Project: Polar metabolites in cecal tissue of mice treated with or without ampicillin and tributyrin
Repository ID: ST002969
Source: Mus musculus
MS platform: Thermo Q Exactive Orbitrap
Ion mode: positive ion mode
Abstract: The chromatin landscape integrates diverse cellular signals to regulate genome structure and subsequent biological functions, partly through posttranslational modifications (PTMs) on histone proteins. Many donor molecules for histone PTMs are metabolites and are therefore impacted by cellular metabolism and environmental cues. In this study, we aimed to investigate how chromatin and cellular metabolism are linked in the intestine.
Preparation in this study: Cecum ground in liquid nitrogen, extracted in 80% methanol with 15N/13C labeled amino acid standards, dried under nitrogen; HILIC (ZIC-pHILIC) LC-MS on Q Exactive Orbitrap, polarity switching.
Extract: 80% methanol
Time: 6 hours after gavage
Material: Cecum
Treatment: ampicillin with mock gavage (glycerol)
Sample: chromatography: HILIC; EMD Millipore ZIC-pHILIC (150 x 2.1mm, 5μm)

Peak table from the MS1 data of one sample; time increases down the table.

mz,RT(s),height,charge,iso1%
265.092,835,2.2e5,-,-
72.044,835,2.0e5,-,-
81.033,835,1.7e5,-,-
258.145,835,1.7e5,-,-
308.091,835,1.4e5,-,-
315.158,835,1.0e5,-,-
260.113,835,9.2e4,-,-
528.242,835,1.3e5,2,51
458.237,835,1.1e5,2,49
361.183,837,4.8e5,-,-
276.119,837,4.7e5,-,-
105.068,837,1.8e5,-,-
126.055,837,9.8e4,-,-
85.028,837,9.2e4,-,-
137.046,837,8.8e4,-,-
478.140,837,1.3e5,1,19
374.165,839,4.9e5,-,-
253.111,839,4.6e5,-,-
87.063,839,3.4e5,-,-
183.086,839,1.3e5,-,-
127.086,839,1.2e5,-,-
203.114,839,1.1e5,-,-
115.063,839,1.1e5,-,-
206.654,841,5.2e5,-,-
274.092,841,2.9e5,-,-
58.065,841,1.2e5,-,-
100.075,843,7.8e5,-,-
310.113,843,5.5e5,-,-
101.060,843,2.6e5,-,-
286.140,843,2.0e5,-,-
350.102,843,1.6e5,-,-
482.154,843,3.9e5,1,18
144.048,844,3.4e5,-,-
119.089,844,3.4e5,-,-
125.975,844,2.2e5,-,-
147.018,844,2.0e5,-,-
191.164,844,1.3e5,-,-
110.007,844,8.1e4,-,-
607.169,845,9.8e4,1,21
56.050,846,5.1e5,-,-
378.046,846,3.4e5,-,-
59.037,846,1.9e5,-,-
252.034,846,1.6e5,-,-
522.120,847,7.8e5,1,15
518.093,847,4.5e5,1,11
647.135,847,3.5e5,1,19
768.122,847,2.0e5,1,49
772.149,847,1.9e5,1,25
688.588,847,1.6e5,1,56
697.101,847,1.3e5,1,56
759.608,847,1.1e5,1,56
634.594,847,8.9e4,1,47
630.072,847,7.8e4,1,13
643.107,847,7.7e4,1,23
754.093,847,7.7e4,1,67
168.043,848,4.9e5,-,-
80.964,848,3.3e5,-,-
393.078,848,2.1e5,-,-
467.144,848,1.8e5,1,16
813.602,848,1.1e5,1,65
131.047,850,3.0e5,-,-
64.969,850,1.5e5,-,-
187.075,850,1.3e5,-,-
63.063,850,1.3e5,-,-
488.199,850,1.0e5,1,17
85.048,852,4.7e5,-,-
148.004,852,3.5e5,-,-
103.061,852,1.3e5,-,-
172.116,852,1.2e5,-,-
342.129,854,3.0e5,-,-
301.103,854,1.4e5,-,-
268.093,854,1.4e5,-,-
166.086,854,1.3e5,-,-
58.065,854,1.2e5,-,-
137.046,854,9.8e4,-,-
345.078,856,2.4e5,-,-
148.097,856,1.6e5,-,-
337.106,856,1.2e5,-,-
115.063,856,1.1e5,-,-
187.133,856,8.8e4,-,-
125.976,856,8.3e4,-,-
198.124,857,7.5e5,1,9
187.144,857,6.4e5,-,-
304.150,857,3.1e5,-,-
232.093,857,1.5e5,-,-
358.164,857,1.3e5,-,-
241.154,857,1.2e5,-,-
333.086,857,9.9e4,-,-
291.118,857,9.0e4,-,-
170.092,857,8.5e4,-,-
259.113,857,8.4e4,-,-
309.129,859,4.7e5,-,-
161.128,859,2.9e5,-,-
101.034,859,1.4e5,-,-
168.077,859,1.2e5,-,-
261.108,859,1.0e5,-,-
126.055,859,9.5e4,-,-
83.085,859,7.6e4,-,-
201.054,861,1.7e5,-,-
119.058,861,1.6e5,-,-
145.108,861,1.5e5,-,-
58.065,861,1.4e5,-,-
246.079,861,1.0e5,-,-
101.107,861,7.2e4,-,-
773.077,862,3.8e5,1,20
664.786,862,1.5e5,2,70
469.071,862,8.3e4,-,-
164.085,863,8.2e4,-,-
220.118,863,6.9e4,-,-
523.049,863,1.8e5,1,12
508.105,863,1.2e5,1,14
633.120,863,9.2e4,1,20
758.135,863,7.8e4,1,25
539.023,863,7.1e4,1,12
409.181,865,4.3e5,1,25
216.087,865,3.8e5,-,-
247.129,865,2.5e5,-,-
341.157,865,1.9e5,-,-
106.086,865,1.9e5,-,-
79.043,865,1.8e5,-,-
158.081,865,1.2e5,-,-
258.075,865,1.1e5,-,-
185.116,865,9.8e4,-,-
302.134,865,9.6e4,-,-
211.108,865,8.6e4,-,-
218.102,865,8.4e4,-,-
100.039,865,8.4e4,-,-
273.148,865,8.2e4,-,-
265.112,865,7.0e4,-,-
114.091,867,4.2e5,-,-
144.982,867,4.0e5,-,-
117.066,867,3.6e5,-,-
255.097,867,3.1e5,1,11
271.152,867,2.7e5,-,-
135.101,867,2.7e5,-,-
106.050,867,2.5e5,-,-
146.980,867,1.9e5,-,-
175.108,867,1.7e5,-,-
95.060,867,1.6e5,-,-
124.039,867,1.5e5,-,-
133.080,867,1.4e5,-,-
150.112,867,1.3e5,-,-
150.058,867,1.3e5,-,-
140.082,867,1.2e5,-,-
89.071,867,1.1e5,-,-
194.102,867,9.8e4,-,-
98.060,867,9.8e4,-,-
155.107,867,9.8e4,-,-
116.082,867,9.3e4,-,-
370.097,867,9.1e4,-,-
174.087,867,8.7e4,-,-
121.069,867,8.6e4,-,-
101.115,867,7.9e4,-,-
172.072,867,7.4e4,-,-
351.113,867,7.2e4,-,-
490.159,867,4.1e5,-,-
116.034,869,5.7e5,-,-
136.589,869,4.7e5,-,-
272.171,869,4.0e5,1,12
88.039,869,3.8e5,-,-
175.071,869,3.5e5,-,-
292.120,869,3.4e5,-,-
103.086,869,3.3e5,-,-
231.097,869,3.0e5,-,-
198.076,869,2.7e5,-,-
276.167,869,2.3e5,-,-
74.023,869,2.2e5,-,-
318.129,869,1.9e5,-,-
134.058,869,1.7e5,-,-
171.017,869,1.7e5,-,-
175.144,869,1.5e5,-,-
222.097,869,1.2e5,-,-
250.051,869,1.2e5,-,-
227.103,869,1.1e5,-,-
329.193,869,1.1e5,-,-
247.092,869,9.2e4,-,-
70.029,869,8.8e4,-,-
174.113,869,8.3e4,-,-
127.086,869,8.0e4,-,-
226.180,869,7.7e4,-,-
91.058,869,7.2e4,-,-
60.056,869,7.0e4,-,-
477.212,869,1.8e5,-,-
541.299,869,1.1e5,1,29
246.156,871,6.4e5,1,10
248.113,871,6.3e5,1,13
245.113,871,3.6e5,-,-
203.102,871,2.5e5,-,-
365.105,871,1.9e5,-,-
240.098,871,1.7e5,-,-
146.081,871,1.5e5,-,-
124.087,871,1.4e5,-,-
128.070,871,1.3e5,-,-
288.119,871,1.3e5,-,-
89.079,871,1.2e5,-,-
235.075,871,1.1e5,-,-
351.212,871,1.1e5,-,-
99.055,871,1.0e5,-,-
363.187,871,1.0e5,-,-
303.177,871,9.6e4,-,-
253.121,871,9.4e4,-,-
234.077,871,8.6e4,-,-
229.095,871,7.4e4,-,-
610.313,871,9.9e4,2,66
491.163,871,8.0e4,-,-
233.113,873,6.5e5,1,10
244.165,873,4.5e5,1,12
163.071,873,1.6e5,-,-
189.098,873,1.5e5,-,-
160.076,873,1.3e5,-,-
381.079,873,1.3e5,-,-
316.161,873,1.2e5,-,-
84.055,873,1.1e5,-,-
192.087,873,1.0e5,-,-
382.127,873,8.7e4,-,-
220.064,873,8.4e4,-,-
175.087,873,7.6e4,-,-
256.093,873,7.3e4,-,-
475.178,873,2.2e5,1,18
102.091,875,1.9e5,-,-
226.082,875,9.7e4,-,-
473.177,875,9.1e4,1,28
688.114,875,7.6e4,-,-
467.055,875,7.5e4,-,-
150.076,876,4.9e5,-,-
291.097,876,2.5e5,-,-
206.102,876,1.9e5,-,-
254.019,876,1.7e5,-,-
330.094,876,1.5e5,-,-
305.134,876,1.4e5,-,-
204.134,876,1.2e5,-,-
290.080,876,1.0e5,-,-
395.166,876,7.1e4,-,-
457.169,877,2.6e5,1,22
686.098,877,1.3e5,1,24
461.189,877,8.6e4,-,-
227.114,878,6.1e5,1,11
70.065,878,4.0e5,-,-
200.068,878,2.8e5,-,-
320.091,878,2.5e5,-,-
323.145,878,1.8e5,-,-
255.134,878,1.7e5,-,-
58.065,878,1.2e5,-,-
97.028,878,1.0e5,-,-
96.044,878,9.9e4,-,-
72.978,880,5.2e5,-,-
431.119,880,3.9e5,-,-
288.228,880,3.4e5,-,-
417.186,880,3.1e5,1,18
145.119,880,2.8e5,-,-
198.089,880,2.6e5,-,-
238.045,880,2.2e5,-,-
280.139,880,2.1e5,-,-
235.634,880,1.8e5,-,-
427.151,880,1.8e5,-,-
345.560,880,1.6e5,-,-
244.191,880,1.2e5,-,-
178.071,880,1.1e5,-,-
107.047,880,1.0e5,-,-
214.099,880,9.2e4,-,-
98.984,880,8.2e4,-,-
240.142,880,7.9e4,-,-
260.096,880,7.1e4,-,-
692.129,880,2.4e5,1,27
689.116,880,2.1e5,-,-
448.166,880,1.7e5,-,-
868.160,880,1.4e5,1,31
768.091,880,1.2e5,-,-
646.175,880,1.1e5,-,-
558.179,880,9.8e4,-,-
124.058,882,4.6e5,-,-
83.060,882,4.5e5,-,-
439.105,882,4.4e5,1,15
241.063,882,3.0e5,-,-
320.037,882,2.6e5,-,-
260.053,882,2.5e5,-,-
173.021,882,2.1e5,-,-
351.662,882,2.0e5,-,-
122.081,882,1.1e5,-,-
165.100,882,9.6e4,-,-
428.036,882,8.9e4,-,-
326.127,882,8.5e4,-,-
420.107,882,8.1e4,-,-
214.082,882,7.0e4,-,-
690.112,882,7.7e5,1,23
444.083,882,5.5e5,2,32
524.058,882,2.7e5,1,17
668.108,882,2.3e5,2,57
669.115,882,2.0e5,2,49
110.057,884,7.5e5,-,-
246.145,884,2.4e5,-,-
228.196,884,1.0e5,-,-
289.231,884,8.6e4,-,-
265.140,884,7.5e4,-,-
178.103,884,7.3e4,-,-
492.192,884,1.7e5,1,18
443.584,884,1.3e5,-,-
510.086,884,1.0e5,2,43
701.701,884,1.0e5,1,37
130.097,885,4.2e5,-,-
164.092,885,3.6e5,-,-
245.104,885,1.5e5,-,-
420.162,885,1.5e5,-,-
248.160,885,1.0e5,-,-
243.063,885,7.4e4,-,-
171.149,885,7.1e4,-,-
640.202,886,3.6e5,1,26
563.126,886,3.5e5,1,22
632.216,886,3.2e5,1,22
571.112,886,1.9e5,1,20
566.165,886,1.4e5,-,-
778.181,886,9.6e4,1,27
544.631,886,8.8e4,-,-
639.205,886,8.8e4,-,-
648.188,886,7.0e4,-,-
259.092,887,5.4e5,-,-
115.086,887,4.3e5,-,-
194.057,887,3.7e5,-,-
180.086,887,2.3e5,-,-
218.150,887,2.2e5,-,-
160.073,887,2.0e5,-,-
371.228,887,1.9e5,-,-
56.050,887,1.6e5,-,-
374.066,887,1.5e5,-,-
391.159,887,1.5e5,-,-
278.106,887,1.5e5,-,-
266.069,887,1.0e5,-,-
319.040,887,1.0e5,-,-
351.198,887,9.9e4,-,-
352.161,887,9.5e4,-,-
214.059,887,9.1e4,-,-
141.066,887,8.5e4,-,-
389.178,887,7.5e4,-,-
63.048,887,7.4e4,-,-
175.086,887,7.0e4,-,-
455.116,888,4.8e5,1,20
720.232,888,2.2e5,1,26
728.218,888,1.8e5,1,27
702.036,888,1.3e5,3,63
497.170,888,1.0e5,1,24
452.044,888,9.4e4,-,-
530.189,888,7.7e4,-,-
268.103,889,7.4e5,1,8
133.097,889,4.5e5,-,-
114.055,889,2.7e5,-,-
158.092,889,2.6e5,-,-
417.160,889,2.3e5,-,-
342.139,889,1.9e5,-,-
163.060,889,1.6e5,-,-
200.103,889,1.3e5,-,-
127.039,889,1.2e5,-,-
240.087,889,9.8e4,-,-
143.081,889,8.6e4,-,-
439.142,889,5.5e5,1,19
473.120,889,3.7e5,1,16
695.133,889,2.4e5,1,30
592.256,889,1.9e5,1,26
460.183,889,1.8e5,-,-
505.176,889,1.3e5,1,17
848.133,889,1.2e5,1,41
443.157,889,7.4e4,-,-
434.187,891,5.2e5,1,14
102.128,891,4.8e5,1,10
251.069,891,4.7e5,-,-
325.113,891,3.3e5,-,-
177.039,891,2.7e5,-,-
255.107,891,2.4e5,-,-
343.123,891,2.3e5,-,-
250.092,891,2.2e5,-,-
149.082,891,2.1e5,-,-
112.050,891,2.0e5,-,-
145.049,891,1.7e5,-,-
400.081,891,1.7e5,-,-
164.074,891,1.4e5,-,-
198.085,891,1.0e5,-,-
278.123,891,1.0e5,-,-
118.122,891,8.0e4,-,-
195.122,891,7.5e4,-,-
532.088,891,1.4e5,1,20
564.213,891,8.3e4,1,24
192.050,893,2.2e5,-,-
194.117,893,1.7e5,-,-
253.121,893,9.3e4,-,-
523.147,893,3.1e5,1,17
443.134,893,2.0e5,1,18
618.204,893,1.7e5,1,24
484.160,893,9.6e4,1,18
105.074,895,2.4e5,-,-
298.097,895,1.7e5,-,-
144.065,895,1.4e5,-,-
155.107,895,9.3e4,-,-
378.083,895,8.9e4,-,-
724.244,895,2.3e5,1,31
655.154,895,2.2e5,1,24
483.187,895,9.1e4,1,21
72.978,896,5.3e5,-,-
170.117,896,1.5e5,-,-
379.195,896,1.3e5,-,-
318.177,896,1.3e5,-,-
298.039,896,9.3e4,-,-
